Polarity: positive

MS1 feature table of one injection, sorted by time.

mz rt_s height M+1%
689.675 1052 3.6e1 -
613.543 1052 3.5e1 -
525.510 1052 2.9e1 -
521.489 1052 2.8e1 -
102.091 1052 2.1e1 -
486.494 1052 2.1e1 -
531.452 1052 1.8e1 -
480.457 1052 1.8e1 -
586.519 1053 4.4e1 -
522.494 1053 4.2e1 -
560.508 1053 4.0e1 -
537.507 1053 3.6e1 -
938.777 1053 1.7e1 -
633.597 1053 4.7e1 -
612.629 1053 3.1e1 -
625.530 1053 2.5e1 -
558.500 1053 2.5e1 -
421.324 1053 2.2e1 -
715.684 1053 2.2e1 -
500.514 1053 2.1e1 -
427.289 1053 1.9e1 -
530.451 1053 1.8e1 -
487.362 1053 1.8e1 -
478.440 1053 1.5e1 -
687.528 1053 1.4e1 -
670.620 1054 4.7e1 -
524.519 1054 4.6e1 -
668.614 1054 4.4e1 -
661.646 1054 4.0e1 -
539.519 1054 3.8e1 -
498.893 1054 3.7e1 -
520.485 1054 3.2e1 -
182.188 1054 3.0e1 -
707.685 1054 2.9e1 -
129.987 1054 5.4e1 -
574.531 1054 5.2e1 -
631.589 1054 5.0e1 -
686.646 1054 4.6e1 -
673.630 1054 3.2e1 -
539.531 1054 2.8e1 -
498.497 1054 2.6e1 -
236.978 1054 1.9e1 -
515.354 1054 1.6e1 -
563.528 1055 4.2e1 -
523.494 1055 2.5e1 -
545.477 1055 2.5e1 -
689.553 1055 1.9e1 -
481.445 1055 1.5e1 -
538.528 1055 4.9e1 -
556.581 1055 2.9e1 -
365.883 1055 1.6e1 -
664.665 1056 5.5e1 -
304.975 1056 3.2e1 -
557.466 1056 2.8e1 -
711.665 1056 2.5e1 -
504.451 1056 1.9e1 -
508.934 1056 1.7e1 -
630.590 1056 4.8e1 -
102.128 1056 4.3e1 -
669.605 1056 3.6e1 -
611.624 1056 3.6e1 -
186.148 1056 3.4e1 -
508.482 1056 2.9e1 -
562.520 1057 5.1e1 -
629.565 1057 4.7e1 -
530.838 1057 4.2e1 -
521.465 1057 2.4e1 -
736.682 1057 1.9e1 -
102.091 1057 1.8e1 -
617.568 1057 5.2e1 -
622.419 1058 3.7e1 -
326.876 1058 3.2e1 -
1221.753 1058 3.1e1 -
722.906 1058 1.8e1 -
638.650 1058 4.7e1 -
666.802 1058 4.4e1 -
732.719 1058 3.9e1 -
773.805 1058 3.1e1 -
612.549 1058 2.7e1 -
715.669 1058 2.6e1 -
1414.663 1058 2.6e1 -
1075.745 1058 1.9e1 -
644.903 1058 1.9e1 -
823.512 1058 1.8e1 -
705.813 1058 1.8e1 -
694.666 1059 4.8e1 -
689.664 1059 3.2e1 -
413.261 1059 3.1e1 -
841.796 1059 3.1e1 -
673.618 1059 3.0e1 -
803.779 1059 2.2e1 -
1210.717 1059 3.9e1 -
539.520 1059 3.3e1 -
635.874 1059 2.7e1 -
507.457 1059 2.0e1 -
217.102 1059 1.7e1 -
737.684 1059 1.6e1 -
588.532 1060 4.5e1 -
1142.716 1060 4.3e1 -
698.653 1060 3.9e1 -
1217.788 1060 3.4e1 -
573.516 1060 2.9e1 -
1113.750 1060 2.8e1 -
612.628 1060 2.7e1 -
215.128 1060 2.6e1 -
1000.740 1060 2.0e1 -
598.816 1060 2.0e1 -
822.959 1060 1.6e1 -
1081.806 1060 4.8e1 -
1314.744 1060 4.7e1 -
1074.729 1060 4.6e1 -
656.596 1060 4.6e1 -
1278.691 1060 3.6e1 -
553.545 1060 3.0e1 -
1518.706 1060 2.7e1 -
975.812 1060 2.6e1 -
1482.651 1060 2.6e1 -
1686.601 1060 2.3e1 -
705.831 1060 1.9e1 -
603.556 1061 5.3e1 -
629.576 1061 4.9e1 -
1013.814 1061 4.6e1 -
1149.786 1061 4.4e1 -
588.541 1061 4.2e1 -
617.577 1061 4.1e1 -
627.569 1061 3.9e1 -
614.553 1061 3.5e1 -
1382.733 1061 3.2e1 -
697.652 1061 2.1e1 -
684.626 1061 3.9e1 -
1111.797 1061 3.3e1 -
1217.763 1061 3.0e1 -
1045.741 1061 2.8e1 -
940.798 1061 1.8e1 -
541.553 1061 1.7e1 -
1136.695 1061 1.6e1 -
609.458 1062 5.3e1 -
522.488 1062 3.8e1 -
1450.690 1062 3.5e1 -
613.550 1062 3.2e1 -
1421.745 1062 3.0e1 -
1317.720 1062 2.3e1 -
496.471 1062 2.1e1 -
1076.782 1062 1.9e1 -
609.597 1062 4.7e1 -
708.683 1062 4.7e1 -
598.618 1062 3.5e1 -
561.507 1062 3.4e1 -
622.433 1062 3.4e1 -
977.764 1062 3.3e1 -
1285.761 1062 3.0e1 -
520.471 1062 2.7e1 -
735.771 1062 2.7e1 -
1181.724 1062 2.6e1 -
1222.745 1062 2.5e1 -
721.580 1062 2.4e1 -
1008.765 1062 2.0e1 -
872.795 1062 1.8e1 -
630.593 1063 5.4e1 -
625.635 1063 3.2e1 -
1045.759 1063 3.1e1 -
512.518 1063 2.7e1 -
523.491 1063 2.5e1 -
496.481 1063 2.3e1 -
839.843 1063 2.2e1 -
922.793 1063 1.6e1 -
554.555 1063 5.4e1 -
1074.748 1063 4.9e1 -
643.581 1063 4.2e1 -
569.576 1063 2.7e1 -
697.637 1063 2.6e1 -
706.680 1064 5.4e1 -
579.547 1064 5.2e1 -
565.551 1064 3.9e1 -
522.497 1064 3.5e1 -
583.591 1064 3.4e1 -
657.588 1064 3.2e1 -
773.788 1064 3.0e1 -
546.489 1064 2.7e1 -
760.750 1064 2.6e1 -
542.561 1064 2.4e1 -
569.475 1064 2.4e1 -
650.847 1064 2.3e1 -
511.498 1064 2.0e1 -
672.627 1064 5.5e1 -
670.611 1064 3.8e1 -
553.534 1064 3.6e1 -
512.504 1064 3.1e1 -
679.685 1064 2.8e1 -
508.474 1064 2.8e1 -
547.493 1064 2.8e1 -
431.919 1064 2.6e1 -
1126.754 1064 1.8e1 -
908.802 1064 1.2e1 -
574.523 1065 4.9e1 -
600.539 1065 4.7e1 -
563.525 1065 4.6e1 -
534.492 1065 4.3e1 -
441.293 1065 3.9e1 -
651.657 1065 3.8e1 -
1021.649 1065 3.7e1 -
570.597 1065 2.6e1 -
567.885 1065 2.3e1 -
916.839 1065 2.0e1 -
197.973 1065 1.7e1 -
623.613 1065 4.9e1 -
588.541 1065 4.8e1 -
629.562 1065 4.7e1 -
587.518 1065 3.9e1 -
712.665 1065 3.5e1 -
535.478 1065 3.3e1 -
559.488 1065 2.9e1 -
584.597 1065 2.6e1 -
521.477 1065 2.6e1 -
242.926 1065 2.4e1 -
294.936 1065 2.0e1 -
591.553 1066 5.4e1 -
605.889 1066 5.3e1 -
938.746 1066 4.9e1 -
577.533 1066 4.9e1 -
686.643 1066 4.8e1 -
659.623 1066 4.7e1 -
702.673 1066 4.5e1 -
628.566 1066 4.3e1 -
575.517 1066 3.9e1 -
585.503 1066 3.2e1 -
555.558 1066 2.4e1 -
644.602 1066 5.5e1 -
741.863 1066 5.2e1 -
567.562 1066 4.9e1 -
642.587 1066 4.6e1 -
655.592 1066 4.3e1 -
273.166 1066 4.0e1 -
707.656 1066 3.9e1 -
714.670 1066 3.8e1 -
508.481 1066 2.6e1 -
1217.776 1066 2.5e1 -
571.499 1066 2.4e1 -
509.476 1066 2.1e1 -
1075.754 1066 1.7e1 -
666.806 1067 4.4e1 -
586.521 1067 3.7e1 -
560.508 1067 3.5e1 -
537.512 1067 3.5e1 -
413.277 1067 3.2e1 -
484.475 1067 1.7e1 -
623.628 1068 5.0e1 -
649.631 1068 4.9e1 -
627.552 1068 4.3e1 -
518.464 1068 1.9e1 -
677.656 1068 4.6e1 -
101.506 1069 3.3e1 -
101.008 1069 2.6e1 -
272.881 1070 5.2e1 -
137.963 1070 4.6e1 -
183.964 1070 4.5e1 -
312.889 1070 3.6e1 -
145.929 1071 5.1e1 -
240.886 1071 4.3e1 -
108.960 1071 3.0e1 -
426.765 1071 2.1e1 -
139.467 1072 1.8e1 -
413.734 1072 3.6e1 -
240.892 1072 2.6e1 -
371.831 1072 2.3e1 -
163.988 1072 1.8e1 -
456.736 1072 1.8e1 -
546.651 1073 3.5e1 -
312.803 1073 3.3e1 -
355.833 1073 3.1e1 -
212.884 1073 2.9e1 -
339.813 1073 1.8e1 -
131.931 1073 4.9e1 -
342.812 1073 4.1e1 -
211.897 1073 1.9e1 -
425.758 1074 5.1e1 -
133.928 1074 1.9e1 -
609.618 1074 1.0e1 -
109.019 1074 1.5e1 -
447.715 1074 1.2e1 -
137.988 1075 2.4e1 -
434.710 1075 2.4e1 -
421.790 1075 2.0e1 -
167.980 1075 1.3e1 -
126.962 1075 3.8e1 -
271.894 1075 1.9e1 -
453.780 1076 5.0e1 -
110.518 1076 3.2e1 -
127.965 1076 1.8e1 -
275.888 1076 5.5e1 -
142.963 1076 5.0e1 -
145.934 1076 5.0e1 -
246.857 1076 3.2e1 -
406.792 1076 1.8e1 -
163.992 1076 1.8e1 -
166.988 1076 1.1e1 -
112.958 1077 4.9e1 -
156.967 1077 4.7e1 -
148.472 1077 1.5e1 -
185.917 1077 1.4e1 -
206.927 1077 1.0e1 -
410.759 1077 2.1e1 -
191.931 1077 1.8e1 -
122.970 1077 1.1e1 -
134.472 1078 1.4e1 -
426.740 1078 1.4e1 -
176.971 1078 1.2e1 -
236.947 1078 2.6e1 -
405.796 1078 2.3e1 -
127.456 1078 1.5e1 -
338.842 1079 4.9e1 -
385.818 1079 4.3e1 -
225.896 1079 1.2e1 -
339.836 1079 9.1e0 -
210.926 1079 5.0e1 -
414.742 1079 4.9e1 -
145.981 1079 1.4e1 -
206.427 1079 1.2e1 -
322.339 1079 1.0e1 -
139.969 1080 5.4e1 -
159.969 1080 5.0e1 -
210.922 1080 4.7e1 -
305.866 1080 4.5e1 -
307.856 1080 1.5e1 -
174.450 1080 1.1e1 -
309.841 1080 2.6e1 -
140.963 1080 2.1e1 -
136.460 1080 1.3e1 -
347.861 1080 1.2e1 -
174.951 1080 1.0e1 -
310.848 1081 5.5e1 -
350.865 1081 3.4e1 35
131.969 1081 2.3e1 -
607.656 1081 2.0e1 -
239.885 1081 1.4e1 -
301.836 1081 1.3e1 -
293.848 1081 4.5e1 -
451.785 1081 1.7e1 -
308.853 1081 1.3e1 -
109.022 1081 9.1e0 -
275.884 1082 4.7e1 -
249.382 1082 1.9e1 -
191.927 1082 1.5e1 -
728.555 1082 1.0e1 -
186.462 1082 9.1e0 -
503.756 1082 1.8e1 -
412.750 1082 1.7e1 -
140.994 1082 1.3e1 -
574.662 1082 1.3e1 -
411.766 1082 1.2e1 -
455.769 1083 2.5e1 -
562.667 1083 1.2e1 -
145.985 1083 1.1e1 -
445.732 1083 1.0e1 -
156.971 1083 2.9e1 -
143.957 1083 2.5e1 -
332.874 1083 1.5e1 -
165.447 1084 4.7e1 -
171.992 1084 4.2e1 -
259.885 1084 2.8e1 -
145.928 1084 2.4e1 -
203.400 1084 1.5e1 -
386.831 1084 2.4e1 -
112.013 1084 2.1e1 -
195.922 1084 1.4e1 -
134.474 1084 1.3e1 -
414.745 1085 4.8e1 -
185.961 1085 4.4e1 -
408.790 1085 3.1e1 -
223.909 1085 2.3e1 -
225.895 1085 1.4e1 -
125.468 1085 2.3e1 -
236.946 1086 2.1e1 -
133.972 1086 1.5e1 -
187.963 1086 1.2e1 -
127.452 1086 1.1e1 -
385.818 1087 3.4e1 -
185.918 1087 1.6e1 -
131.933 1087 1.2e1 -
201.008 1087 1.1e1 -
144.932 1087 2.0e1 -
490.732 1087 9.1e0 -
165.448 1088 3.9e1 -
225.899 1088 1.1e1 -
304.883 1088 2.4e1 -
127.454 1089 1.0e1 -
338.842 1089 4.4e1 -
217.864 1089 1.3e1 -
169.977 1090 1.9e1 -
236.953 1090 1.4e1 -
134.471 1090 1.1e1 -
288.889 1090 1.0e1 -
408.784 1090 3.5e1 -
415.748 1090 1.8e1 -
125.967 1090 1.1e1 -
185.916 1090 1.0e1 -
363.788 1091 2.9e1 -
143.958 1091 3.9e1 -
310.850 1091 3.8e1 -
230.888 1091 1.8e1 -
